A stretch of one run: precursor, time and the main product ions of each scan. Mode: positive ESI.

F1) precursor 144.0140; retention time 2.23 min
BIG PEAKS, above 40% of base peak | 112.9903
MID-SIZE PEAKS, 10-40% | 111.9821 / 126.0013 / 144.0141
SMALL PEAKS, below 10% | 113.9944 / 114.9863

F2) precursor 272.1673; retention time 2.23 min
BIG PEAKS, above 40% of base peak | 81.0245 / 123.0799 / 272.1683
MID-SIZE PEAKS, 10-40% | 95.0433 / 114.9997 / 123.0425 / 124.0804 / 140.1096 / 145.0159 / 202.0834 / 270.1525
SMALL PEAKS, below 10% | 84.0359 / 93.0264 / 102.0497 / 104.9927 / 121.0645 / 149.0282 / 172.1381

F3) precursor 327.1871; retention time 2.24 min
BIG PEAKS, above 40% of base peak | 89.0160 / 133.0498 / 164.0616
MID-SIZE PEAKS, 10-40% | 102.0507 / 122.0340 / 123.0424 / 124.0477 / 136.0399 / 137.0127 / 143.0507 / 164.0385 / 165.0621 / 191.0539 / 195.1110 / 302.1773 / 325.1488 / 325.2045 / 327.1906

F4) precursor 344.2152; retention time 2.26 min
BIG PEAKS, above 40% of base peak | 89.0159 / 133.0504
MID-SIZE PEAKS, 10-40% | 177.0831 / 327.1894
SMALL PEAKS, below 10% | 87.0000 / 90.0199 / 122.0343 / 123.0419 / 134.0538 / 187.0600 / 283.1603 / 342.1643

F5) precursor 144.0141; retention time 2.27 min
BIG PEAKS, above 40% of base peak | 112.9906
MID-SIZE PEAKS, 10-40% | 111.9831 / 126.0005 / 144.0142
SMALL PEAKS, below 10% | 113.9949

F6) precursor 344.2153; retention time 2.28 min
BIG PEAKS, above 40% of base peak | 89.0161 / 133.0502
MID-SIZE PEAKS, 10-40% | 122.0331 / 145.0161 / 202.0815
SMALL PEAKS, below 10% | 102.0499 / 102.9984 / 123.0411 / 123.0806 / 139.0413 / 171.0593 / 177.0836 / 246.0251 / 258.0260 / 342.1758

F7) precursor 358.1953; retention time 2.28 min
BIG PEAKS, above 40% of base peak | 102.9980 / 133.0504
MID-SIZE PEAKS, 10-40% | 87.0000 / 89.0159 / 123.0418 / 175.0685
SMALL PEAKS, below 10% | 103.0345 / 104.0018 / 122.0338 / 131.0349 / 147.0310 / 177.0830 / 216.0653 / 356.2033

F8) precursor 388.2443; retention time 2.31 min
BIG PEAKS, above 40% of base peak | 89.0160 / 133.0504
MID-SIZE PEAKS, 10-40% | 177.0838 / 371.2188
SMALL PEAKS, below 10% | 86.9996 / 90.0189 / 102.0503 / 123.0421 / 123.0796 / 134.0534 / 178.0880 / 327.1887

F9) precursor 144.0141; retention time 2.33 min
BIG PEAKS, above 40% of base peak | 112.9904
MID-SIZE PEAKS, 10-40% | 111.9820 / 126.0009 / 144.0143
SMALL PEAKS, below 10% | 98.9844 / 113.9945

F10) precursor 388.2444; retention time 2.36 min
BIG PEAKS, above 40% of base peak | 102.0500
MID-SIZE PEAKS, 10-40% | 105.0289 / 122.0345 / 123.0422 / 123.0799
SMALL PEAKS, below 10% | 81.0239 / 84.0358 / 87.0001 / 89.0156 / 107.0465 / 124.0502 / 128.0715 / 161.0645 / 167.0627 / 197.1069 / 202.0815 / 386.1833 / 386.2229

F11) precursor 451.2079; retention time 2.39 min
BIG PEAKS, above 40% of base peak | 100.0705 / 122.0341 / 209.1404 / 210.1245 / 326.2666 / 435.3257 / 451.2084
MID-SIZE PEAKS, 10-40% | 123.0409 / 124.0488 / 139.0621 / 182.1263 / 211.1271 / 226.1691 / 336.2155 / 393.2011 / 436.3300 / 448.2036 / 449.2048

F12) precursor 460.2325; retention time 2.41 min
BIG PEAKS, above 40% of base peak | 102.9984
MID-SIZE PEAKS, 10-40% | 86.9997 / 89.0158 / 120.0065 / 122.0340 / 123.0414 / 133.0503 / 147.0313 / 225.0802 / 237.1131 / 249.1153
SMALL PEAKS, below 10% | 103.0340 / 121.0481 / 124.0478 / 131.0367 / 177.0822 / 191.0655 / 209.1140

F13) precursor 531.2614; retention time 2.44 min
BIG PEAKS, above 40% of base peak | 102.9982
MID-SIZE PEAKS, 10-40% | 133.0505 / 147.0322
SMALL PEAKS, below 10% | 87.0001 / 89.0159 / 103.0343 / 104.0017 / 131.0344 / 163.0658 / 177.0838 / 191.0654 / 207.0982

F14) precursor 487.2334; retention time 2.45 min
BIG PEAKS, above 40% of base peak | 102.0501 / 102.9984 / 122.0336 / 123.0428
MID-SIZE PEAKS, 10-40% | 109.0257 / 123.0799 / 124.0485 / 133.0526 / 135.0447 / 147.0342 / 149.0634 / 163.0804 / 177.0821 / 243.0670 / 283.1032 / 345.1298 / 484.2398 / 484.2910

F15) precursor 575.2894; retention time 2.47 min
BIG PEAKS, above 40% of base peak | 102.9981
MID-SIZE PEAKS, 10-40% | 89.0162 / 133.0505 / 147.0325
SMALL PEAKS, below 10% | 87.0000 / 103.0339 / 104.0019 / 131.0348 / 163.0655 / 177.0831 / 191.0652

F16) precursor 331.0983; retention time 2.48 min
BIG PEAKS, above 40% of base peak | 331.0977
MID-SIZE PEAKS, 10-40% | 244.0455 / 316.0729
SMALL PEAKS, below 10% | 211.0619 / 212.0671 / 229.0211 / 243.0379 / 245.0485 / 270.0636 / 271.0717 / 272.0796 / 285.0890 / 287.1043 / 303.1006 / 313.0880 / 315.0645 / 317.0766 / 318.0721

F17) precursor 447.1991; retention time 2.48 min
BIG PEAKS, above 40% of base peak | 122.0341 / 447.1998
MID-SIZE PEAKS, 10-40% | 123.0416 / 139.0634 / 167.0630 / 207.0229 / 281.1025
SMALL PEAKS, below 10% | 80.9988 / 124.0470 / 137.0483 / 177.0844 / 191.1026 / 197.0374 / 219.1002 / 221.1165 / 225.0347

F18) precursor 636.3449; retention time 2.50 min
BIG PEAKS, above 40% of base peak | 102.9984
MID-SIZE PEAKS, 10-40% | 133.0509 / 147.0324 / 191.0644 / 235.0956 / 329.0991
SMALL PEAKS, below 10% | 86.9999 / 89.0160 / 103.0342 / 131.0347 / 163.0664 / 175.0677 / 177.0845 / 207.0975 / 257.1091 / 331.1146 / 583.2935 / 636.3427

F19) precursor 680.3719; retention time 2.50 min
BIG PEAKS, above 40% of base peak | 102.9982
MID-SIZE PEAKS, 10-40% | 89.0161 / 133.0505 / 147.0324 / 191.0646 / 235.0959 / 373.1294
SMALL PEAKS, below 10% | 87.0000 / 104.0018 / 131.0344 / 163.0661 / 175.0672 / 177.0838 / 207.0983 / 331.1147 / 374.1324 / 627.3196 / 680.3729

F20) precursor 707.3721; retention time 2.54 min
BIG PEAKS, above 40% of base peak | 102.9980
MID-SIZE PEAKS, 10-40% | 86.9993 / 89.0165 / 103.0347 / 106.0250 / 122.0342 / 133.0508 / 147.0333 / 177.0837 / 191.0627 / 194.0548 / 243.0671 / 249.1190 / 257.1047 / 281.0905 / 301.1027 / 373.1283 / 447.2024

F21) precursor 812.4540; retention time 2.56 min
BIG PEAKS, above 40% of base peak | 102.9981
MID-SIZE PEAKS, 10-40% | 89.0162 / 131.0348 / 133.0508 / 147.0324 / 177.0836 / 191.0647 / 235.0958 / 812.4537
SMALL PEAKS, below 10% | 87.0003 / 103.0353 / 163.0666 / 175.0669 / 207.0971 / 279.1254 / 795.4233

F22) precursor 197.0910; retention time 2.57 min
BIG PEAKS, above 40% of base peak | 105.0297 / 106.0256 / 167.0040
MID-SIZE PEAKS, 10-40% | 67.0055 / 79.0081 / 91.0114 / 93.0266 / 95.0065 / 95.0426 / 107.0471 / 109.0253 / 111.0418 / 123.0431 / 133.0656 / 135.0796 / 137.0621 / 151.0422 / 182.0299

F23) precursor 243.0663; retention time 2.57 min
BIG PEAKS, above 40% of base peak | 172.0578 / 198.0403 / 216.0529 / 243.0666
MID-SIZE PEAKS, 10-40% | 145.0423 / 170.0419
SMALL PEAKS, below 10% | 103.0128 / 118.0272 / 130.0286 / 157.0328 / 173.0608 / 190.0718 / 199.0433 / 200.0557 / 217.0566

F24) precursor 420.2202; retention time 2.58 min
BIG PEAKS, above 40% of base peak | 102.9977 / 123.0419 / 133.0514 / 163.0454 / 220.1091 / 418.2497
MID-SIZE PEAKS, 10-40% | 89.0159 / 102.0269 / 122.0339 / 132.0307 / 145.0676 / 147.0455 / 149.0643 / 165.0618 / 201.1015 / 207.1137 / 347.1866 / 418.2157

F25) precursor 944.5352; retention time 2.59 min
BIG PEAKS, above 40% of base peak | 102.9982
MID-SIZE PEAKS, 10-40% | 89.0158 / 133.0506 / 147.0320 / 163.0656 / 177.0842 / 191.0643 / 235.0959 / 944.5341
SMALL PEAKS, below 10% | 86.9994 / 104.0018 / 117.0532 / 131.0346 / 175.0677 / 207.0978 / 279.1253 / 323.1569 / 927.5100

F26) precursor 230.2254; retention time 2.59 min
BIG PEAKS, above 40% of base peak | 212.2129 / 230.2260
MID-SIZE PEAKS, 10-40% | 228.2096
SMALL PEAKS, below 10% | 124.0749 / 213.2170 / 228.1379

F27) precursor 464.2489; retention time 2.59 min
BIG PEAKS, above 40% of base peak | 102.9979
MID-SIZE PEAKS, 10-40% | 86.9996 / 89.0164 / 95.0070 / 102.0270 / 103.0340 / 122.0342 / 124.0444 / 133.0506 / 151.0427 / 157.0686 / 163.0443 / 163.0816 / 177.0841 / 207.1138 / 461.2346 / 462.2354 / 462.2791

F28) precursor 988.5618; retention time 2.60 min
BIG PEAKS, above 40% of base peak | 102.9980 / 988.5604
MID-SIZE PEAKS, 10-40% | 131.0353 / 133.0512 / 147.0325 / 177.0835 / 191.0649 / 207.0977 / 235.0960 / 279.1265
SMALL PEAKS, below 10% | 86.9999 / 89.0159 / 117.0525 / 163.0652 / 175.0673 / 221.1152 / 323.1573 / 971.5349

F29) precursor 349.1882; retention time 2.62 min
BIG PEAKS, above 40% of base peak | 163.0814 / 167.0402 / 209.0924 / 224.1183
MID-SIZE PEAKS, 10-40% | 107.0459 / 109.0252 / 121.0632 / 123.0433 / 125.0226 / 139.0407 / 145.0678 / 151.0428 / 168.0463 / 173.0666 / 181.0937 / 191.0797 / 205.0976 / 206.1055

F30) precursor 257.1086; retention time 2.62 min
BIG PEAKS, above 40% of base peak | 177.0981 / 186.0877 / 191.1156 / 199.0614 / 200.0679 / 201.1116 / 213.0406 / 213.0794 / 214.0848 / 227.0590 / 228.0667 / 229.1117 / 241.0767 / 242.0829
MID-SIZE PEAKS, 10-40% | 169.0600 / 185.0806 / 197.0573 / 212.0827

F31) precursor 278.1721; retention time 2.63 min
BIG PEAKS, above 40% of base peak | 91.0110 / 105.0295 / 117.0320 / 155.0536 / 191.0588 / 205.0762 / 218.0852 / 233.1103 / 278.1727
MID-SIZE PEAKS, 10-40% | 115.0162 / 129.0344 / 178.0496 / 179.0567 / 192.0646 / 193.0735 / 203.0595 / 204.0672 / 234.1144

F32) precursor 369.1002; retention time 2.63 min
BIG PEAKS, above 40% of base peak | 113.9992 / 122.0341 / 128.0166 / 160.0124 / 174.0290 / 190.0593 / 193.0707 / 353.1472
MID-SIZE PEAKS, 10-40% | 107.0095 / 121.0638 / 137.0606 / 145.0678 / 159.0844 / 161.0655 / 171.0887 / 176.1153 / 294.1604 / 350.2215

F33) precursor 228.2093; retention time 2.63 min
BIG PEAKS, above 40% of base peak | 228.2099
MID-SIZE PEAKS, 10-40% | 91.0108 / 105.0290 / 106.0239 / 107.0452 / 109.0254 / 123.0423 / 212.2128 / 214.0487
SMALL PEAKS, below 10% | 123.0798 / 124.0739 / 129.0336 / 134.0252 / 153.0372 / 157.0339 / 182.1258 / 185.0383 / 199.0556

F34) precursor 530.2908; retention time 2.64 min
BIG PEAKS, above 40% of base peak | 257.1092
MID-SIZE PEAKS, 10-40% | 133.0510 / 229.1094 / 258.1111 / 527.2793 / 528.2842
SMALL PEAKS, below 10% | 89.0165 / 102.9984 / 122.0338 / 135.0455 / 149.0622 / 161.0641 / 177.0852 / 189.1004 / 213.1030 / 261.1313 / 278.1733 / 530.2870

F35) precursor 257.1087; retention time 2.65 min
BIG PEAKS, above 40% of base peak | 173.9315 / 186.0872 / 199.0621 / 200.0687 / 201.1133 / 213.0419 / 213.0785 / 214.0869 / 227.0587 / 229.1113 / 241.0756 / 242.0824 / 254.8573
MID-SIZE PEAKS, 10-40% | 146.9173 / 177.0990 / 191.1171 / 197.0580 / 228.0662

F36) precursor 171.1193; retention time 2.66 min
BIG PEAKS, above 40% of base peak | 71.9966
MID-SIZE PEAKS, 10-40% | 83.0401 / 89.0281 / 171.1213
SMALL PEAKS, below 10% | 109.0607 / 111.0057 / 128.0107 / 141.0353

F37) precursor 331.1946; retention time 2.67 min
BIG PEAKS, above 40% of base peak | 149.0273 / 329.1785 / 331.1951
MID-SIZE PEAKS, 10-40% | 121.0270 / 135.0453 / 157.0704 / 159.0857 / 177.0263 / 185.0696 / 203.0821 / 213.0672 / 231.0789 / 243.0818 / 269.1354 / 273.0938
SMALL PEAKS, below 10% | 121.0630 / 143.0529 / 173.0673

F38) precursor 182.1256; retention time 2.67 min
BIG PEAKS, above 40% of base peak | 98.9418
MID-SIZE PEAKS, 10-40% | 81.0247 / 91.0118 / 95.0076 / 95.0445 / 123.0424 / 162.0081 / 180.0546
SMALL PEAKS, below 10% | 76.9923 / 79.0085 / 97.0238 / 108.9719 / 116.9562 / 119.0501 / 121.0268 / 135.0452 / 164.0403 / 182.1249

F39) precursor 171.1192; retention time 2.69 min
BIG PEAKS, above 40% of base peak | 71.9975 / 83.0409 / 91.0131 / 111.0054 / 128.0246 / 141.0348 / 154.0400 / 155.0298 / 156.0603
MID-SIZE PEAKS, 10-40% | 68.0016 / 81.0241 / 115.0166 / 124.0387 / 125.9742 / 129.0325 / 157.0635 / 158.0407 / 169.0526

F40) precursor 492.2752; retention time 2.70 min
BIG PEAKS, above 40% of base peak | 449.2438
MID-SIZE PEAKS, 10-40% | 102.9985 / 133.0520 / 135.0460 / 147.0473 / 149.0262 / 151.0423 / 161.0648 / 163.0455 / 173.0658 / 205.0964 / 257.1083 / 278.1716 / 450.2478
SMALL PEAKS, below 10% | 133.0297 / 175.0805 / 207.1123 / 258.0994

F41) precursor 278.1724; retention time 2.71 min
BIG PEAKS, above 40% of base peak | 91.0110 / 105.0294 / 117.0315 / 155.0536 / 191.0589 / 205.0760 / 218.0855 / 233.1103
MID-SIZE PEAKS, 10-40% | 115.0152 / 129.0335 / 178.0493 / 179.0567 / 192.0642 / 193.0744 / 203.0602 / 204.0672 / 234.1134 / 278.1727

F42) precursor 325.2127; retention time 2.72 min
BIG PEAKS, above 40% of base peak | 91.0110 / 93.0263 / 109.0623 / 119.0475 / 121.0264 / 121.0638 / 123.0438 / 131.0509 / 133.0641 / 137.0610 / 145.0682 / 147.0471 / 149.0630 / 151.0426 / 159.0848 / 161.0652 / 189.1008 / 233.1418

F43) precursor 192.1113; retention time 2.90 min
BIG PEAKS, above 40% of base peak | 91.0109 / 119.0122
MID-SIZE PEAKS, 10-40% | 109.0255 / 192.1116
SMALL PEAKS, below 10% | 120.0161

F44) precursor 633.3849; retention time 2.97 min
BIG PEAKS, above 40% of base peak | 133.0507 / 161.0654 / 227.1205 / 245.1328 / 289.1633
MID-SIZE PEAKS, 10-40% | 89.0161 / 121.0274 / 143.0730 / 177.0834 / 187.0846 / 189.0641 / 212.0950 / 246.1366 / 271.1508 / 290.1659 / 333.1931 / 377.2221 / 615.3751

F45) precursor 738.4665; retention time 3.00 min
BIG PEAKS, above 40% of base peak | 133.0499 / 161.0651 / 245.1320 / 289.1619 / 377.2238
MID-SIZE PEAKS, 10-40% | 86.9998 / 89.0159 / 177.0821 / 227.1206 / 246.1360 / 290.1657 / 307.1795 / 333.1905 / 351.2036 / 425.1460 / 703.4321 / 704.4388 / 738.4711

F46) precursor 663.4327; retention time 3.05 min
BIG PEAKS, above 40% of base peak | 89.0160 / 133.0296 / 133.0505 / 161.0654 / 175.0826 / 219.1142
MID-SIZE PEAKS, 10-40% | 121.0272 / 147.0474 / 165.0606 / 176.0862 / 177.0836 / 201.1017 / 205.0965 / 231.1524 / 263.1451 / 275.1826
SMALL PEAKS, below 10% | 159.0496 / 220.1182

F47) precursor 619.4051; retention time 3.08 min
BIG PEAKS, above 40% of base peak | 89.0160 / 133.0296 / 133.0507 / 161.0656 / 175.0827 / 219.1145
MID-SIZE PEAKS, 10-40% | 147.0473 / 176.0866 / 177.0839 / 201.1024 / 205.0974 / 231.1523 / 263.1452 / 275.1834 / 540.0034
SMALL PEAKS, below 10% | 121.0276 / 159.0499 / 277.1618

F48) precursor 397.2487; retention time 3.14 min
BIG PEAKS, above 40% of base peak | 145.0681 / 161.0652 / 173.0665 / 191.0801
MID-SIZE PEAKS, 10-40% | 89.0160 / 105.0297 / 119.0478 / 121.0267 / 135.0453 / 147.0476 / 149.0631 / 163.0809 / 165.0607 / 205.0968 / 217.0977 / 235.1107 / 291.1786 / 311.1709

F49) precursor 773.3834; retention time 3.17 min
BIG PEAKS, above 40% of base peak | 331.1172 / 387.1836
MID-SIZE PEAKS, 10-40% | 332.1206 / 388.1873
SMALL PEAKS, below 10% | 174.9865 / 275.0500

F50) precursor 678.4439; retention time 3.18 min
BIG PEAKS, above 40% of base peak | 331.1171 / 387.1837
MID-SIZE PEAKS, 10-40% | 89.0163 / 133.0502 / 161.0656 / 177.0837 / 191.0796 / 205.0975 / 247.1492 / 291.1792 / 332.1209 / 388.1880 / 409.1678
SMALL PEAKS, below 10% | 174.9868 / 175.0825 / 235.1105 / 292.1828 / 678.4454

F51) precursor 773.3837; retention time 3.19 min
BIG PEAKS, above 40% of base peak | 331.1174 / 387.1837
MID-SIZE PEAKS, 10-40% | 332.1212 / 388.1875
SMALL PEAKS, below 10% | 174.9867 / 231.0563 / 275.0502

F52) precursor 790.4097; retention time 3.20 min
BIG PEAKS, above 40% of base peak | 331.1165 / 387.1833
MID-SIZE PEAKS, 10-40% | 133.0504 / 332.1213 / 388.1865 / 409.1651 / 437.1855
SMALL PEAKS, below 10% | 89.0155 / 119.0465 / 155.0383 / 177.0829 / 403.2307 / 407.2318 / 787.4329

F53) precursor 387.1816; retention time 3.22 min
BIG PEAKS, above 40% of base peak | 119.0113 / 174.9862
MID-SIZE PEAKS, 10-40% | 173.0070 / 229.0766 / 275.0499 / 331.1168
SMALL PEAKS, below 10% | 83.0045 / 91.0111 / 95.0070 / 105.0300 / 113.0212 / 120.0149 / 137.0246 / 193.0000 / 227.0241 / 231.0565 / 332.1198 / 385.2804

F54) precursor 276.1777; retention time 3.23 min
BIG PEAKS, above 40% of base peak | 136.0409 / 164.0405 / 220.1103
MID-SIZE PEAKS, 10-40% | 203.0597 / 230.0743 / 276.1773
SMALL PEAKS, below 10% | 97.9816 / 137.0445 / 165.0435 / 217.1346 / 221.1129 / 231.0773

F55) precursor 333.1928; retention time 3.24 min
BIG PEAKS, above 40% of base peak | 151.0430
MID-SIZE PEAKS, 10-40% | 91.0116 / 95.0434 / 98.9426 / 105.0294 / 107.0460 / 109.0628 / 121.0628 / 123.0444 / 131.0485 / 133.0655 / 135.0450 / 135.0821 / 141.0209 / 189.1007 / 201.0649 / 331.1730 / 333.1909

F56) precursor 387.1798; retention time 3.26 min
BIG PEAKS, above 40% of base peak | 174.9865 / 331.1182
MID-SIZE PEAKS, 10-40% | 105.0301 / 119.0116 / 192.9991 / 275.0497 / 346.1232
SMALL PEAKS, below 10% | 99.0021 / 109.0611 / 121.0638 / 123.0428 / 145.0671 / 147.0858 / 227.0248 / 231.0576 / 242.0942 / 332.1199 / 385.2819

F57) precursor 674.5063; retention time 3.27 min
BIG PEAKS, above 40% of base peak | 117.0531 / 175.1045
MID-SIZE PEAKS, 10-40% | 115.0375 / 131.0356 / 133.0493 / 233.1523 / 331.1180 / 674.5076
SMALL PEAKS, below 10% | 89.0164 / 99.0398 / 118.0562 / 157.0918 / 176.1076 / 301.1036 / 335.1989 / 357.1698 / 379.1550 / 387.1838

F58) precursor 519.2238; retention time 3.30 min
BIG PEAKS, above 40% of base peak | 180.9980 / 313.1050 / 369.1718 / 463.1581 / 519.2233
MID-SIZE PEAKS, 10-40% | 83.0039 / 151.0197 / 203.0576 / 227.0233 / 233.0724 / 283.0921 / 370.1746
SMALL PEAKS, below 10% | 147.0839 / 174.9870 / 199.0105 / 314.1094 / 464.1622 / 517.3665

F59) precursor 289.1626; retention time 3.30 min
BIG PEAKS, above 40% of base peak | 243.1535
MID-SIZE PEAKS, 10-40% | 145.0681 / 173.0676 / 213.1034 / 228.1277 / 244.1572 / 271.1515
SMALL PEAKS, below 10% | 157.0697 / 171.0504 / 171.0866 / 185.1062 / 200.1305 / 201.0642 / 214.1104

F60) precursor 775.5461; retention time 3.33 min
BIG PEAKS, above 40% of base peak | 89.0159 / 133.0503 / 177.0837
SMALL PEAKS, below 10% | 87.0004 / 117.0166 / 131.0350 / 134.0547 / 175.0678 / 221.1131 / 239.1294 / 283.1587 / 327.1842 / 371.2163 / 387.1831 / 773.4669

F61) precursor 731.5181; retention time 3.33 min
BIG PEAKS, above 40% of base peak | 89.0161 / 133.0503
MID-SIZE PEAKS, 10-40% | 117.0525 / 131.0347 / 177.0833
SMALL PEAKS, below 10% | 87.0002 / 134.0536 / 175.0674 / 175.1048 / 195.0967 / 221.1166 / 233.1522 / 239.1272 / 283.1583 / 327.1870 / 729.4410

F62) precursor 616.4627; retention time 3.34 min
BIG PEAKS, above 40% of base peak | 89.0159 / 133.0504
MID-SIZE PEAKS, 10-40% | 177.0837 / 239.1273 / 283.1583 / 327.1882
SMALL PEAKS, below 10% | 86.9995 / 102.9979 / 111.0768 / 131.0348 / 134.0547 / 151.0642 / 195.0964 / 221.1139 / 371.2155

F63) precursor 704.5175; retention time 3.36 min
BIG PEAKS, above 40% of base peak | 89.0158 / 133.0506
MID-SIZE PEAKS, 10-40% | 175.0668 / 177.0833 / 221.1148 / 239.1275 / 335.2057 / 371.1901
SMALL PEAKS, below 10% | 86.9999 / 131.0347 / 134.0543 / 283.1581 / 315.1237 / 327.1872 / 347.2074 / 381.1365 / 393.1693 / 459.2748

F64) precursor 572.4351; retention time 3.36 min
BIG PEAKS, above 40% of base peak | 315.1210 / 371.1878
MID-SIZE PEAKS, 10-40% | 89.0160 / 133.0504 / 174.9861 / 316.1254
SMALL PEAKS, below 10% | 177.0835 / 202.1546 / 231.0567 / 259.0553 / 370.2144 / 372.1893

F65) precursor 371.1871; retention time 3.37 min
BIG PEAKS, above 40% of base peak | 174.9865 / 315.1209
MID-SIZE PEAKS, 10-40% | 192.9992 / 231.0560 / 259.0534
SMALL PEAKS, below 10% | 147.0838 / 175.9905 / 316.1245

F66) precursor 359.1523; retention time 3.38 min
BIG PEAKS, above 40% of base peak | 105.0294 / 245.0754
MID-SIZE PEAKS, 10-40% | 191.0592 / 204.0678 / 217.0773 / 218.0490 / 219.0560 / 219.0928 / 232.0654 / 246.0785 / 281.1142 / 295.1313 / 305.1165 / 323.1287 / 357.2493
SMALL PEAKS, below 10% | 106.0330 / 203.0597 / 280.1078

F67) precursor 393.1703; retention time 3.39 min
BIG PEAKS, above 40% of base peak | 393.1712
MID-SIZE PEAKS, 10-40% | 104.9922 / 123.0429 / 133.0295
SMALL PEAKS, below 10% | 87.0002 / 105.0292 / 107.0454 / 109.0617 / 119.0478 / 121.0631 / 134.0340 / 135.0818 / 137.0625 / 147.0841 / 155.0393 / 163.0814 / 253.1014 / 391.2305

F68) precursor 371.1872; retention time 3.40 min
BIG PEAKS, above 40% of base peak | 174.9863
MID-SIZE PEAKS, 10-40% | 192.9989 / 231.0564 / 259.0530 / 315.1202
SMALL PEAKS, below 10% | 105.0293 / 109.0617 / 119.0480 / 121.0644 / 147.0830 / 175.9897 / 316.1274 / 324.3124 / 369.2530

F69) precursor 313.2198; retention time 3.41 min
BIG PEAKS, above 40% of base peak | 313.2195
MID-SIZE PEAKS, 10-40% | 95.0434 / 107.0460 / 109.0608 / 121.0652 / 133.0302 / 137.0992 / 297.1113
SMALL PEAKS, below 10% | 91.0100 / 104.9931 / 119.0469 / 123.0429 / 133.0656 / 137.0609 / 142.0894 / 147.0839 / 159.0858 / 193.0745

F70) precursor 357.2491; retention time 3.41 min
BIG PEAKS, above 40% of base peak | 357.2497
SMALL PEAKS, below 10% | 95.0429 / 104.9928 / 105.0296 / 109.0625 / 119.0475 / 121.0636 / 123.0794 / 135.0825 / 137.0622 / 147.0830 / 161.1018 / 217.0795 / 245.0760 / 297.2633 / 355.1956 / 355.2319 / 355.2675

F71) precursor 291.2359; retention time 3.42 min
BIG PEAKS, above 40% of base peak | 133.0302 / 145.0681 / 148.9909 / 189.0640 / 289.1410
MID-SIZE PEAKS, 10-40% | 93.0261 / 105.0284 / 107.0459 / 117.0309 / 119.0475 / 123.0451 / 131.0505 / 133.0669 / 147.0832 / 159.0849 / 175.0851 / 203.0641 / 249.1664

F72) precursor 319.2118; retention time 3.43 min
BIG PEAKS, above 40% of base peak | 147.0842 / 151.0793
MID-SIZE PEAKS, 10-40% | 95.0431 / 107.0459 / 109.0617 / 119.0482 / 121.0640 / 131.0503 / 135.0828 / 145.0670 / 149.0994 / 157.0703 / 159.0848 / 173.1017 / 199.1236 / 255.1909 / 273.2030 / 319.2125

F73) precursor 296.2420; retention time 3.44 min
BIG PEAKS, above 40% of base peak | 81.0242 / 93.0265 / 95.0431 / 105.0297 / 107.0453 / 109.0614 / 119.0470 / 121.0639 / 123.0798 / 135.0817 / 137.0613 / 147.0824 / 149.1002 / 153.0949
MID-SIZE PEAKS, 10-40% | 91.0104 / 123.0432 / 161.1016 / 163.1182

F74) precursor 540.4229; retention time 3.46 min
BIG PEAKS, above 40% of base peak | 283.2460 / 340.3075
MID-SIZE PEAKS, 10-40% | 113.0572 / 123.0794 / 341.3107 / 540.4240
SMALL PEAKS, below 10% | 95.0427 / 102.0505 / 119.0103 / 121.0641 / 123.0430 / 271.2097 / 284.2493 / 366.3267

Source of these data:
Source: Pseudo-nitzschia multistriata
Mass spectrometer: impact HD
This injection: extract: methanol; C18 solid phase extraction; material: culture supernatant (exometabolome)
Project: Pseudo-nitzschia multistriata
Accession: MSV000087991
